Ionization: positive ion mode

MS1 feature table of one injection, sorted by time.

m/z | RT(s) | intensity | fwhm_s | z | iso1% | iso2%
272.933 | 240 | 7.2e3 | 4 | - | - | -
662.406 | 240 | 6.7e3 | 2 | - | - | -
662.154 | 240 | 4.8e3 | 2 | 2 | 98 | -
661.668 | 240 | 4.7e3 | 2 | - | - | -
533.531 | 240 | 4.1e3 | 2 | - | - | -
532.341 | 240 | 4.0e3 | 1 | - | - | -
875.875 | 240 | 3.8e3 | 2 | - | - | -
533.331 | 240 | 3.6e3 | 2 | - | - | -
672.175 | 240 | 1.5e4 | 2 | 2 | 42 | -
671.923 | 240 | 1.0e4 | 2 | 2 | 105 | -
541.347 | 240 | 7.8e3 | 2 | - | - | -
673.413 | 240 | 7.7e3 | 2 | - | - | -
542.338 | 240 | 7.2e3 | 2 | - | - | -
541.146 | 240 | 6.2e3 | 1 | - | - | -
541.548 | 240 | 6.0e3 | 2 | - | - | -
542.137 | 240 | 5.9e3 | 2 | - | - | -
673.164 | 240 | 5.9e3 | 1 | 2 | 108 | -
889.888 | 240 | 5.1e3 | 4 | - | - | -
542.538 | 240 | 4.8e3 | 2 | - | - | -
891.873 | 240 | 4.0e3 | 1 | - | - | -
537.942 | 240 | 3.4e3 | 1 | - | - | -
541.748 | 240 | 3.3e3 | 1 | - | - | -
683.182 | 240 | 1.8e4 | 2 | 2 | 44 | -
550.153 | 240 | 1.2e4 | 2 | - | - | -
682.930 | 240 | 1.2e4 | 2 | 2 | 120 | -
684.421 | 240 | 1.0e4 | 2 | - | - | -
551.142 | 240 | 9.7e3 | 2 | - | - | -
550.354 | 240 | 9.4e3 | 2 | - | - | -
549.951 | 240 | 9.0e3 | 2 | - | - | -
550.941 | 240 | 7.9e3 | 2 | - | - | -
684.173 | 240 | 7.6e3 | 2 | 2 | 89 | -
551.344 | 240 | 7.2e3 | 2 | - | - | -
550.555 | 240 | 5.2e3 | 2 | - | - | -
546.747 | 240 | 4.4e3 | 2 | - | - | -
906.546 | 240 | 4.0e3 | 2 | - | - | -
684.922 | 240 | 3.8e3 | 2 | - | - | -
551.545 | 240 | 3.3e3 | 2 | - | - | -
219.899 | 240 | 3.3e3 | 5 | - | - | -
558.757 | 241 | 1.2e4 | 2 | - | - | -
559.746 | 241 | 1.2e4 | 2 | - | - | -
695.425 | 241 | 1.1e4 | 2 | 1 | 28 | -
695.177 | 241 | 8.7e3 | 2 | 2 | 89 | -
904.564 | 241 | 5.8e3 | 2 | 3 | 143 | -
689.930 | 241 | 4.8e3 | 2 | - | - | -
552.139 | 241 | 4.8e3 | 2 | - | - | -
560.349 | 241 | 4.7e3 | 2 | - | - | -
695.928 | 241 | 4.6e3 | 2 | 2 | 68 | -
555.751 | 241 | 4.1e3 | 2 | - | - | -
921.556 | 241 | 3.5e3 | 2 | - | - | -
273.955 | 241 | 9.4e3 | 7 | - | - | -
231.910 | 241 | 7.7e3 | 3 | - | - | -
694.189 | 241 | 2.0e4 | 2 | - | - | -
558.959 | 241 | 1.5e4 | 2 | - | - | -
693.937 | 241 | 1.3e4 | 2 | 2 | 112 | -
559.948 | 241 | 1.3e4 | 2 | - | - | -
786.598 | 241 | 8.9e3 | 24 | - | - | -
694.690 | 241 | 7.8e3 | 2 | - | - | -
919.240 | 241 | 6.1e3 | 2 | 3 | 160 | -
559.357 | 241 | 6.0e3 | 2 | - | - | -
555.551 | 241 | 5.6e3 | 2 | - | - | -
569.547 | 241 | 5.5e3 | 2 | - | - | -
883.406 | 241 | 4.2e3 | 6 | - | - | -
561.142 | 241 | 4.1e3 | 2 | - | - | -
559.557 | 241 | 4.0e3 | 2 | - | - | -
555.348 | 241 | 3.7e3 | 2 | - | - | -
690.187 | 241 | 3.5e3 | 2 | - | - | -
567.761 | 242 | 2.4e4 | 2 | - | - | -
576.768 | 242 | 2.4e4 | 3 | - | - | -
705.195 | 242 | 2.3e4 | 2 | - | - | -
567.965 | 242 | 1.9e4 | 2 | - | - | -
568.752 | 242 | 1.8e4 | 2 | - | - | -
567.562 | 242 | 1.7e4 | 2 | - | - | -
704.942 | 242 | 1.6e4 | 2 | 2 | 112 | -
568.552 | 242 | 1.4e4 | 2 | - | - | -
568.953 | 242 | 1.4e4 | 2 | 1 | 38 | -
706.433 | 242 | 1.3e4 | 2 | - | - | -
948.588 | 242 | 1.2e4 | 2 | 3 | 134 | -
706.182 | 242 | 1.0e4 | 3 | 2 | 95 | -
705.696 | 242 | 9.8e3 | 2 | - | - | -
933.909 | 242 | 9.1e3 | 2 | 3 | 171 | -
577.959 | 242 | 8.9e3 | 2 | - | - | -
568.163 | 242 | 8.2e3 | 2 | - | - | -
564.358 | 242 | 7.8e3 | 2 | - | - | -
569.154 | 242 | 6.5e3 | 2 | - | - | -
688.415 | 242 | 6.1e3 | 2 | - | - | -
564.558 | 242 | 5.8e3 | 2 | - | - | -
706.934 | 242 | 5.3e3 | 2 | - | - | -
574.153 | 242 | 5.1e3 | 1 | - | - | -
707.678 | 242 | 5.0e3 | 2 | - | - | -
700.935 | 242 | 4.9e3 | 2 | - | - | -
564.155 | 242 | 4.7e3 | 2 | - | - | -
936.233 | 242 | 4.5e3 | 2 | 3 | 113 | -
568.361 | 242 | 4.2e3 | 2 | - | - | -
282.903 | 242 | 3.3e3 | 9 | - | - | -
716.200 | 242 | 2.7e4 | 3 | 2 | 44 | -
577.559 | 242 | 2.4e4 | 3 | - | - | -
576.366 | 242 | 2.2e4 | 2 | - | - | -
577.358 | 242 | 1.9e4 | 2 | - | - | -
577.761 | 242 | 1.8e4 | 2 | - | - | -
715.949 | 242 | 1.8e4 | 2 | 2 | 122 | -
717.440 | 242 | 1.4e4 | 2 | - | - | -
576.969 | 242 | 1.3e4 | 2 | - | - | -
717.189 | 242 | 1.2e4 | 2 | 2 | 91 | -
578.553 | 242 | 1.0e4 | 2 | - | - | -
573.162 | 242 | 9.0e3 | 2 | - | - | -
573.362 | 242 | 8.7e3 | 2 | - | - | -
578.352 | 242 | 7.9e3 | 2 | - | - | -
950.574 | 242 | 7.9e3 | 2 | - | - | -
578.753 | 242 | 7.6e3 | 2 | - | - | -
950.905 | 242 | 6.3e3 | 1 | - | - | -
572.961 | 242 | 6.0e3 | 2 | - | - | -
717.941 | 242 | 5.7e3 | 1 | - | - | -
577.168 | 242 | 4.8e3 | 2 | - | - | -
711.942 | 242 | 4.6e3 | 2 | - | - | -
951.243 | 242 | 3.9e3 | 1 | - | - | -
992.768 | 242 | 3.7e3 | 3 | - | - | -
589.757 | 242 | 3.6e3 | 2 | - | - | -
712.196 | 242 | 3.3e3 | 1 | - | - | -
586.365 | 242 | 3.0e4 | 2 | - | - | -
585.573 | 242 | 3.0e4 | 2 | - | - | -
585.172 | 242 | 2.7e4 | 2 | - | - | -
586.564 | 242 | 2.4e4 | 2 | - | - | -
586.163 | 242 | 2.3e4 | 2 | - | - | -
726.956 | 242 | 2.1e4 | 2 | 2 | 114 | -
728.445 | 242 | 1.7e4 | 2 | 2 | 45 | -
585.774 | 242 | 1.5e4 | 2 | - | - | -
963.261 | 242 | 1.2e4 | 2 | 3 | 164 | -
728.196 | 242 | 1.2e4 | 2 | 2 | 127 | -
586.763 | 242 | 1.1e4 | 2 | - | - | -
581.968 | 242 | 1.1e4 | 2 | - | - | -
587.159 | 242 | 1.0e4 | 3 | - | - | -
965.247 | 242 | 9.2e3 | 2 | - | - | -
582.166 | 242 | 7.8e3 | 2 | - | - | -
585.972 | 242 | 7.3e3 | 2 | - | - | -
722.952 | 242 | 7.1e3 | 2 | - | - | -
965.582 | 242 | 6.7e3 | 2 | - | - | -
581.767 | 242 | 6.6e3 | 2 | - | - | -
729.687 | 242 | 5.9e3 | 2 | - | - | -
582.958 | 242 | 5.9e3 | 2 | - | - | -
934.373 | 242 | 5.4e3 | 3 | - | - | -
723.197 | 242 | 5.4e3 | 2 | - | - | -
965.919 | 242 | 4.6e3 | 2 | - | - | -
582.758 | 242 | 4.5e3 | 1 | - | - | -
583.159 | 242 | 4.5e3 | 1 | - | - | -
936.682 | 242 | 4.5e3 | 1 | - | - | -
586.967 | 242 | 4.3e3 | 1 | - | - | -
598.759 | 242 | 4.3e3 | 1 | - | - | -
595.368 | 243 | 3.1e4 | 2 | - | - | -
594.579 | 243 | 2.0e4 | 2 | - | - | -
739.452 | 243 | 2.0e4 | 3 | 2 | 54 | -
977.937 | 243 | 1.5e4 | 2 | 3 | 151 | -
739.203 | 243 | 1.4e4 | 2 | 2 | 106 | -
587.358 | 243 | 1.2e4 | 3 | - | - | -
594.777 | 243 | 9.8e3 | 2 | - | - | -
590.973 | 243 | 9.6e3 | 2 | - | - | -
587.555 | 243 | 8.3e3 | 2 | - | - | -
979.593 | 243 | 7.7e3 | 2 | 3 | 139 | -
740.444 | 243 | 6.4e3 | 2 | - | - | -
591.762 | 243 | 6.3e3 | 2 | - | - | -
595.771 | 243 | 6.0e3 | 2 | - | - | -
729.431 | 243 | 5.6e3 | 1 | - | - | -
591.560 | 243 | 5.3e3 | 2 | - | - | -
591.964 | 243 | 5.1e3 | 2 | - | - | -
582.369 | 243 | 4.5e3 | 1 | - | - | -
733.702 | 243 | 4.0e3 | 2 | 2 | 115 | -
607.764 | 243 | 4.0e3 | 1 | - | - | -
571.751 | 243 | 3.4e3 | 1 | - | - | -
594.969 | 243 | 3.0e4 | 2 | - | - | -
737.961 | 243 | 2.4e4 | 2 | 2 | 123 | -
595.569 | 243 | 1.4e4 | 2 | - | - | -
590.773 | 243 | 1.3e4 | 2 | - | - | -
595.963 | 243 | 1.2e4 | 2 | - | - | -
590.571 | 243 | 8.5e3 | 2 | - | - | -
604.575 | 243 | 6.8e3 | 2 | - | - | -
733.954 | 243 | 6.5e3 | 2 | - | - | -
740.695 | 243 | 6.4e3 | 2 | - | - | -
616.370 | 243 | 6.0e3 | 1 | - | - | -
596.561 | 243 | 5.7e3 | 2 | - | - | -
607.565 | 243 | 5.6e3 | 2 | - | - | -
591.173 | 243 | 5.6e3 | 2 | - | - | -
605.368 | 243 | 5.4e3 | 2 | - | - | -
744.968 | 243 | 5.3e3 | 2 | - | - | -
890.583 | 243 | 4.8e3 | 3 | - | - | -
745.217 | 243 | 4.1e3 | 1 | - | - | -
603.383 | 243 | 2.7e4 | 2 | - | - | -
748.967 | 243 | 2.5e4 | 2 | 2 | 127 | -
750.457 | 243 | 2.1e4 | 2 | - | - | -
604.373 | 243 | 1.8e4 | 2 | - | - | -
750.208 | 243 | 1.6e4 | 2 | 2 | 111 | -
992.610 | 243 | 1.6e4 | 2 | 3 | 159 | -
599.578 | 243 | 1.5e4 | 2 | - | - | -
994.600 | 243 | 1.3e4 | 2 | - | - | -
599.780 | 243 | 1.3e4 | 2 | - | - | -
603.584 | 243 | 1.1e4 | 2 | - | - | -
599.372 | 243 | 9.2e3 | 2 | - | - | -
750.961 | 243 | 8.6e3 | 2 | - | - | -
994.931 | 243 | 8.6e3 | 2 | - | - | -
599.978 | 243 | 6.9e3 | 1 | - | - | -
751.699 | 243 | 6.9e3 | 2 | - | - | -
600.772 | 243 | 6.1e3 | 2 | - | - | -
600.371 | 243 | 6.0e3 | 2 | - | - | -
995.266 | 243 | 5.9e3 | 2 | - | - | -
592.766 | 243 | 4.8e3 | 1 | - | - | -
580.555 | 243 | 3.9e3 | 1 | - | - | -
598.568 | 243 | 3.7e3 | 3 | - | - | -
589.560 | 243 | 3.6e3 | 2 | - | - | -
756.219 | 243 | 3.6e3 | 2 | - | - | -
612.191 | 243 | 3.0e4 | 2 | - | - | -
761.465 | 243 | 2.3e4 | 2 | 1 | 25 | -
759.976 | 243 | 2.3e4 | 2 | 2 | 149 | -
613.179 | 243 | 2.0e4 | 2 | 1 | 34 | -
604.971 | 243 | 1.8e4 | 2 | - | - | -
608.382 | 243 | 1.7e4 | 2 | - | - | -
613.575 | 243 | 1.4e4 | 2 | - | - | -
605.171 | 243 | 1.4e4 | 2 | - | - | -
608.582 | 243 | 1.3e4 | 2 | - | - | -
612.388 | 243 | 1.2e4 | 2 | - | - | -
608.179 | 243 | 1.1e4 | 1 | - | - | -
761.966 | 243 | 1.0e4 | 2 | 2 | 57 | -
613.379 | 243 | 8.2e3 | 2 | - | - | -
608.783 | 243 | 7.8e3 | 2 | - | - | -
882.464 | 243 | 7.1e3 | 2 | - | - | -
625.177 | 243 | 7.0e3 | 1 | - | - | -
609.171 | 243 | 6.4e3 | 2 | - | - | -
624.977 | 243 | 6.1e3 | 2 | - | - | -
609.574 | 243 | 5.8e3 | 1 | - | - | -
616.171 | 243 | 5.4e3 | 2 | - | - | -
589.361 | 243 | 5.0e3 | 2 | - | - | -
506.151 | 243 | 3.7e3 | 2 | - | - | -
770.982 | 244 | 2.6e4 | 2 | 2 | 121 | -
613.774 | 244 | 1.9e4 | 2 | - | - | -
617.188 | 244 | 1.7e4 | 2 | - | - | -
761.217 | 244 | 1.6e4 | 2 | 2 | 105 | -
772.222 | 244 | 1.6e4 | 3 | 2 | 121 | -
613.975 | 244 | 1.5e4 | 2 | - | - | -
617.388 | 244 | 1.3e4 | 2 | - | - | -
616.987 | 244 | 9.7e3 | 2 | - | - | -
520.168 | 244 | 8.9e3 | 2 | - | - | -
609.373 | 244 | 8.3e3 | 2 | 1 | 58 | -
513.656 | 244 | 7.1e3 | 2 | - | - | -
513.487 | 244 | 6.6e3 | 2 | 3 | 82 | -
598.167 | 244 | 6.2e3 | 2 | - | - | -
766.975 | 244 | 6.2e3 | 1 | - | - | -
617.977 | 244 | 5.9e3 | 1 | - | - | -
633.981 | 244 | 5.6e3 | 2 | - | - | -
598.366 | 244 | 5.4e3 | 2 | - | - | -
518.319 | 244 | 4.9e3 | 1 | - | - | -
208.943 | 244 | 4.0e3 | 88 | - | - | -
514.482 | 244 | 3.7e3 | 1 | - | - | -
772.473 | 244 | 2.3e4 | 2 | 2 | 51 | -
622.579 | 244 | 2.0e4 | 2 | - | - | -
621.986 | 244 | 2.0e4 | 2 | - | - | -
771.733 | 244 | 1.9e4 | 3 | - | - | -
622.779 | 244 | 1.6e4 | 2 | - | - | -
621.195 | 244 | 1.5e4 | 2 | - | - | -
622.379 | 244 | 1.5e4 | 2 | - | - | -
520.992 | 244 | 1.1e4 | 2 | - | - | -
630.991 | 244 | 8.8e3 | 2 | - | - | -
626.984 | 244 | 8.8e3 | 2 | - | - | -
617.590 | 244 | 8.5e3 | 2 | - | - | -
525.492 | 244 | 8.4e3 | 2 | - | - | -
618.178 | 244 | 8.2e3 | 2 | - | - | -
520.823 | 244 | 8.2e3 | 2 | 3 | 102 | -
622.185 | 244 | 8.2e3 | 2 | - | - | -
521.822 | 244 | 7.7e3 | 2 | - | - | -
606.969 | 244 | 6.8e3 | 2 | - | - | -
618.378 | 244 | 6.5e3 | 1 | - | - | -
797.213 | 244 | 6.3e3 | 3 | - | - | -
521.654 | 244 | 6.3e3 | 2 | - | - | -
518.153 | 244 | 6.0e3 | 2 | - | - | -
607.169 | 244 | 5.4e3 | 2 | - | - | -
520.334 | 244 | 5.1e3 | 2 | - | - | -
781.987 | 244 | 2.8e4 | 2 | 2 | 125 | -
783.478 | 244 | 2.4e4 | 2 | 2 | 52 | -
630.790 | 244 | 2.3e4 | 2 | - | - | -
631.385 | 244 | 1.9e4 | 2 | - | - | -
783.230 | 244 | 1.7e4 | 3 | 2 | 131 | -
625.993 | 244 | 1.7e4 | 2 | - | - | -
631.185 | 244 | 1.6e4 | 2 | - | - | -
629.997 | 244 | 1.5e4 | 2 | - | - | -
528.329 | 244 | 1.5e4 | 2 | 3 | 64 | -
626.194 | 244 | 1.5e4 | 2 | - | - | -
527.506 | 244 | 1.3e4 | 2 | - | - | -
528.160 | 244 | 1.2e4 | 3 | 3 | 108 | -
527.672 | 244 | 1.1e4 | 2 | - | - | -
529.159 | 244 | 1.1e4 | 3 | - | - | -
625.790 | 244 | 1.0e4 | 2 | - | - | -
626.393 | 244 | 9.7e3 | 2 | - | - | -
524.668 | 244 | 9.1e3 | 2 | - | - | -
615.776 | 244 | 7.8e3 | 2 | - | - | -
627.185 | 244 | 7.3e3 | 2 | - | - | -
622.980 | 244 | 7.0e3 | 2 | - | - | -
784.716 | 244 | 6.9e3 | 3 | - | - | -
525.659 | 244 | 6.9e3 | 1 | - | - | -
524.834 | 244 | 5.8e3 | 2 | - | - | -
777.981 | 244 | 4.8e3 | 1 | - | - | -
639.597 | 245 | 2.6e4 | 2 | - | - | -
792.994 | 245 | 2.4e4 | 2 | 2 | 144 | -
535.668 | 245 | 2.4e4 | 3 | 2 | 33 | -
794.484 | 245 | 2.4e4 | 2 | - | - | -
638.804 | 245 | 1.8e4 | 2 | - | - | -
634.798 | 245 | 1.8e4 | 2 | - | - | -
794.233 | 245 | 1.7e4 | 2 | 2 | 122 | -
634.999 | 245 | 1.7e4 | 2 | - | - | -
534.843 | 245 | 1.6e4 | 2 | 3 | 63 | -
535.498 | 245 | 1.5e4 | 3 | 3 | 118 | -
532.006 | 245 | 1.1e4 | 2 | - | - | -
534.675 | 245 | 1.1e4 | 2 | 3 | 139 | -
634.595 | 245 | 1.1e4 | 2 | - | - | -
794.984 | 245 | 1.0e4 | 2 | - | - | -
639.797 | 245 | 9.4e3 | 2 | - | - | -
635.788 | 245 | 9.3e3 | 2 | - | - | -
536.000 | 245 | 9.1e3 | 2 | 3 | 99 | -
532.170 | 245 | 8.7e3 | 2 | - | - | -
795.726 | 245 | 8.5e3 | 2 | - | - | -
642.589 | 245 | 7.5e3 | 2 | - | - | -
635.992 | 245 | 7.2e3 | 2 | - | - | -
527.336 | 245 | 6.0e3 | 2 | 2 | 91 | -
651.589 | 245 | 5.8e3 | 1 | - | - | -
543.006 | 245 | 2.9e4 | 2 | - | - | -
805.493 | 245 | 2.8e4 | 2 | 2 | 50 | -
648.399 | 245 | 2.7e4 | 2 | 1 | 34 | -
804.002 | 245 | 2.6e4 | 2 | 2 | 150 | -
542.181 | 245 | 2.6e4 | 2 | 3 | 51 | -
643.604 | 245 | 1.7e4 | 2 | - | - | -
643.802 | 245 | 1.7e4 | 2 | - | - | -
542.014 | 245 | 1.6e4 | 2 | 3 | 123 | -
649.194 | 245 | 1.6e4 | 2 | - | - | -
543.340 | 245 | 1.1e4 | 2 | - | - | -
648.601 | 245 | 1.1e4 | 2 | - | - | -
539.342 | 245 | 1.0e4 | 2 | 3 | 68 | -
532.830 | 245 | 9.8e3 | 2 | 3 | 52 | -
806.977 | 245 | 8.8e3 | 2 | - | - | -
532.661 | 245 | 8.5e3 | 2 | 2 | 60 | -
624.580 | 245 | 8.1e3 | 2 | - | - | -
644.007 | 245 | 7.8e3 | 2 | - | - | -
539.173 | 245 | 7.7e3 | 2 | 3 | 133 | -
633.587 | 245 | 6.7e3 | 2 | - | - | -
644.796 | 245 | 6.4e3 | 1 | - | - | -
624.781 | 245 | 5.0e3 | 2 | - | - | -
549.684 | 245 | 3.0e4 | 2 | - | - | -
542.838 | 245 | 1.9e4 | 2 | 3 | 124 | -
647.608 | 245 | 1.7e4 | 3 | - | - | -
546.680 | 245 | 1.7e4 | 2 | - | - | -
648.797 | 245 | 1.6e4 | 2 | - | - | -
551.007 | 245 | 1.5e4 | 2 | 3 | 101 | -
543.836 | 245 | 1.5e4 | 3 | 3 | 57 | -
540.168 | 245 | 1.3e4 | 2 | - | - | -
543.664 | 245 | 1.3e4 | 2 | 3 | 108 | -
657.407 | 245 | 1.1e4 | 2 | - | - | -
806.733 | 245 | 9.5e3 | 2 | - | - | -
643.401 | 245 | 9.3e3 | 3 | - | - | -
544.662 | 245 | 7.2e3 | 1 | - | - | -
547.015 | 245 | 7.2e3 | 2 | - | - | -
633.385 | 245 | 6.6e3 | 2 | - | - | -
832.740 | 245 | 6.4e3 | 2 | - | - | -
658.581 | 245 | 6.0e3 | 1 | - | - | -
761.590 | 245 | 5.5e3 | 4 | - | - | -
550.178 | 246 | 2.5e4 | 2 | 3 | 108 | -
948.784 | 246 | 2.5e4 | 3 | - | - | -
657.206 | 246 | 2.3e4 | 2 | - | - | -
815.009 | 246 | 2.3e4 | 2 | 1 | 44 | 48
816.499 | 246 | 2.3e4 | 2 | - | - | -
551.172 | 246 | 1.9e4 | 2 | - | - | -
558.014 | 246 | 1.8e4 | 2 | 3 | 81 | -
554.183 | 246 | 1.7e4 | 3 | - | - | -
652.407 | 246 | 1.7e4 | 2 | - | - | -
816.250 | 246 | 1.6e4 | 2 | 2 | 134 | -
549.350 | 246 | 1.6e4 | 2 | 2 | 99 | -
661.213 | 246 | 1.6e4 | 2 | - | - | -
656.414 | 246 | 1.5e4 | 2 | - | - | -
652.609 | 246 | 1.5e4 | 2 | - | - | -
657.601 | 246 | 1.4e4 | 2 | - | - | -
546.847 | 246 | 1.4e4 | 2 | - | - | -
547.504 | 246 | 1.2e4 | 2 | - | - | -
666.213 | 246 | 1.0e4 | 2 | - | - | -
856.515 | 246 | 1.0e4 | 3 | - | - | -
547.338 | 246 | 9.7e3 | 3 | 3 | 123 | -
540.000 | 246 | 9.4e3 | 2 | 3 | 87 | -
551.507 | 246 | 9.0e3 | 2 | - | - | -
652.207 | 246 | 8.9e3 | 1 | - | - | -
642.192 | 246 | 8.4e3 | 2 | - | - | -
661.010 | 246 | 8.4e3 | 2 | - | - | -
653.402 | 246 | 7.6e3 | 1 | - | - | -
553.852 | 246 | 7.6e3 | 2 | 2 | 109 | -
642.390 | 246 | 7.1e3 | 2 | - | - | -
817.738 | 246 | 6.6e3 | 2 | - | - | -
557.514 | 246 | 2.7e4 | 2 | 3 | 132 | -
827.505 | 246 | 2.5e4 | 2 | 2 | 57 | -
674.817 | 246 | 2.5e4 | 2 | - | - | -
826.015 | 246 | 2.4e4 | 2 | 2 | 144 | -
827.755 | 246 | 2.4e4 | 3 | - | - | -
556.690 | 246 | 2.4e4 | 2 | 3 | 158 | -
666.013 | 246 | 2.2e4 | 2 | - | - | -
666.605 | 246 | 2.0e4 | 2 | - | - | -
558.506 | 246 | 1.8e4 | 2 | 3 | 57 | -
665.221 | 246 | 1.7e4 | 2 | - | - | -
554.020 | 246 | 1.6e4 | 2 | 3 | 50 | -
666.807 | 246 | 1.5e4 | 2 | - | - | -
661.415 | 246 | 1.5e4 | 2 | - | - | -
